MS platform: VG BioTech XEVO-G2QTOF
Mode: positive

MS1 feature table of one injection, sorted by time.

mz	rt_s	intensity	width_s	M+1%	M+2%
111.007	135	1.2e2	5	-	-
308.086	136	2.3e2	2	-	-
90.508	136	1.6e2	2	-	-
190.085	136	1.3e2	4	-	-
209.092	137	3.3e2	6	-	-
153.125	137	2.2e2	3	-	-
121.066	137	1.9e2	5	-	-
102.013	137	1.2e2	7	-	-
107.048	137	2.3e2	3	-	-
98.984	137	2.0e2	5	-	-
147.930	137	1.8e2	8	-	-
153.138	137	1.6e2	4	-	-
103.055	138	2.6e2	4	-	-
158.074	138	2.6e2	4	-	-
135.067	138	2.1e2	3	-	-
129.057	138	1.3e2	6	-	-
158.068	140	1.1e2	5	-	-
237.091	140	3.4e2	4	-	-
278.609	140	1.2e2	5	-	-
188.036	141	3.3e2	4	-	-
126.036	141	2.8e2	2	-	-
308.091	141	2.3e2	4	-	-
147.029	141	2.2e2	7	-	-
242.981	141	1.9e2	11	-	-
335.945	141	1.2e2	8	-	-
113.963	141	3.2e2	7	-	-
138.997	141	1.4e2	5	-	-
127.077	141	1.3e2	7	-	-
199.988	142	2.1e2	1	-	-
157.012	142	1.2e2	2	-	-
114.971	142	1.2e2	3	-	-
278.602	142	1.8e2	3	-	-
308.087	142	1.8e2	2	-	-
483.194	142	1.4e2	3	-	-
139.003	142	2.7e2	4	-	-
158.078	142	2.4e2	4	-	-
111.023	142	2.0e2	4	-	-
184.985	142	1.6e2	5	-	-
219.134	142	1.4e2	2	-	-
221.092	143	2.0e2	2	-	-
154.993	143	1.3e2	4	-	-
279.140	144	2.2e2	3	-	-
130.048	144	1.8e2	4	-	-
148.061	144	1.8e2	3	-	-
153.092	144	1.4e2	4	-	-
169.047	144	1.5e2	3	-	-
89.509	144	1.3e2	3	-	-
158.001	144	3.5e2	6	-	-
279.132	144	2.9e2	7	-	-
371.098	144	1.2e2	8	-	-
419.119	145	1.6e2	3	-	-
147.030	145	1.4e2	3	-	-
96.961	145	2.2e2	6	-	-
155.032	145	1.3e2	4	-	-
242.985	146	1.5e2	5	-	-
129.020	146	2.8e2	9	-	-
250.121	146	1.2e2	5	-	-
250.129	147	2.3e2	4	-	-
159.963	147	2.2e2	7	-	-
112.075	147	1.3e2	3	-	-
128.971	147	1.1e2	11	-	-
283.162	148	2.7e2	3	-	-
355.103	148	1.7e2	6	-	-
242.981	148	1.2e2	4	-	-
186.112	149	1.1e2	3	-	-
112.016	149	2.2e2	6	-	-
102.014	149	1.3e2	6	-	-
230.940	149	1.2e2	7	-	-
202.945	149	2.7e2	6	-	-
308.092	149	2.0e2	6	-	-
89.505	149	1.8e2	2	-	-
605.242	150	2.1e2	6	-	-
202.955	150	2.4e2	4	-	-
111.983	150	1.8e2	4	-	-
112.019	151	2.5e2	7	-	-
147.044	151	2.2e2	3	-	-
236.144	151	1.7e2	2	-	-
112.957	151	1.3e2	1	-	-
147.931	151	1.7e2	3	-	-
182.963	151	1.2e2	2	-	-
154.994	151	1.4e2	4	-	-
158.008	152	1.5e2	2	-	-
156.968	152	1.5e2	1	-	-
130.007	152	2.0e2	3	-	-
154.966	152	1.3e2	3	-	-
207.055	152	1.7e2	3	-	-
163.042	152	1.3e2	4	-	-
149.929	152	1.2e2	6	-	-
102.015	152	1.2e2	1	-	-
954.334	153	1.7e2	6	-	-
111.008	153	1.6e2	3	-	-
454.191	153	1.4e2	2	-	-
113.964	153	2.7e2	5	-	-
954.344	153	1.6e2	2	-	-
195.065	153	1.3e2	3	-	-
89.508	153	1.1e2	3	-	-
153.125	154	1.3e2	3	-	-
113.059	154	1.3e2	8	-	-
115.074	154	1.2e2	5	-	-
188.954	154	1.2e2	2	-	-
335.111	154	2.4e2	2	-	-
135.101	154	1.9e2	4	-	-
197.045	154	1.3e2	3	-	-
139.038	155	3.1e2	2	-	-
153.010	155	1.4e2	4	-	-
281.100	155	2.7e2	2	-	-
184.983	155	2.1e2	8	-	-
139.042	155	2.0e2	4	-	-
201.953	155	1.2e2	4	-	-
177.057	155	2.3e2	2	-	-
177.054	156	3.4e2	6	-	-
153.088	156	1.7e2	4	-	-
308.089	156	1.5e2	2	-	-
153.127	156	1.3e2	3	-	-
114.970	156	1.2e2	4	-	-
141.091	156	1.2e2	5	-	-
199.989	156	2.4e2	3	-	-
139.003	156	2.3e2	3	-	-
984.374	158	1.8e2	3	41	-
157.011	158	1.5e2	5	-	-
792.275	158	1.5e2	4	-	-
111.983	158	1.3e2	5	-	-
195.996	158	1.2e2	4	-	-
484.202	158	3.4e2	4	-	-
984.350	158	2.7e2	4	-	-
646.256	158	2.4e2	3	-	-
169.088	158	2.1e2	4	-	-
115.076	158	1.7e2	3	-	-
474.108	158	3.7e2	2	-	-
129.018	158	2.5e2	17	-	-
154.966	158	1.1e2	4	-	-
156.966	159	2.8e2	1	-	-
239.153	159	1.4e2	1	-	-
159.967	159	1.3e2	1	-	-
112.017	159	2.7e2	5	-	-
160.099	159	1.3e2	3	-	-
646.267	159	1.2e2	4	-	-
113.965	159	3.6e2	9	-	-
426.083	159	2.0e2	2	-	-
98.984	159	1.6e2	3	-	-
229.150	159	1.2e2	4	-	-
711.215	159	2.1e2	5	-	-
137.059	159	2.1e2	3	-	-
746.131	159	1.4e2	3	-	-
323.053	160	2.3e2	2	-	-
111.983	160	2.2e2	5	-	-
356.105	160	1.7e2	5	-	-
723.181	160	2.5e2	2	-	-
199.988	160	2.2e2	2	-	-
726.191	160	1.3e2	4	-	-
708.190	161	4.0e2	3	-	-
499.122	161	3.6e2	3	-	-
89.506	161	1.7e2	10	-	-
426.091	161	1.6e2	4	-	-
802.123	161	1.3e2	3	-	-
724.206	161	3.0e2	3	-	-
248.131	161	2.5e2	3	-	-
762.112	161	2.3e2	5	69	-
726.214	161	2.1e2	5	-	-
708.168	161	2.1e2	4	-	-
529.102	161	1.9e2	4	-	-
235.146	163	2.4e2	3	-	-
734.650	163	1.1e2	4	-	-
98.985	163	1.7e2	2	-	-
169.049	164	1.8e2	2	-	-
199.996	164	1.8e2	5	-	-
808.114	164	1.7e2	8	-	-
721.170	164	2.6e2	4	-	-
287.114	164	1.7e2	3	-	-
242.985	164	1.5e2	2	-	-
113.059	164	1.3e2	4	-	-
202.948	164	3.6e2	8	-	-
96.962	164	1.4e2	4	-	-
147.045	165	2.2e2	5	-	-
724.183	165	1.2e2	2	-	-
111.020	165	3.9e2	7	-	-
202.954	165	2.8e2	8	-	-
308.093	165	1.4e2	2	-	-
716.111	165	1.2e2	4	-	-
171.994	166	3.6e2	6	-	-
691.195	166	3.2e2	6	-	-
808.101	166	2.2e2	5	-	-
659.157	166	2.1e2	4	-	-
169.084	166	1.4e2	7	-	-
674.161	167	2.4e2	4	-	-
803.152	167	1.9e2	3	-	-
803.118	167	1.8e2	3	-	-
130.008	167	3.0e2	2	-	-
658.178	167	1.8e2	4	-	-
402.568	167	1.5e2	4	-	-
149.929	167	1.4e2	3	-	-
98.984	167	1.2e2	6	-	-
181.050	167	1.1e2	3	-	-
518.143	168	1.6e2	4	-	-
355.113	168	1.6e2	10	-	-
147.932	168	1.4e2	9	-	-
762.107	168	1.3e2	3	-	-
710.221	168	2.1e2	7	-	-
209.092	169	2.4e2	4	-	-
159.094	169	2.4e2	2	-	-
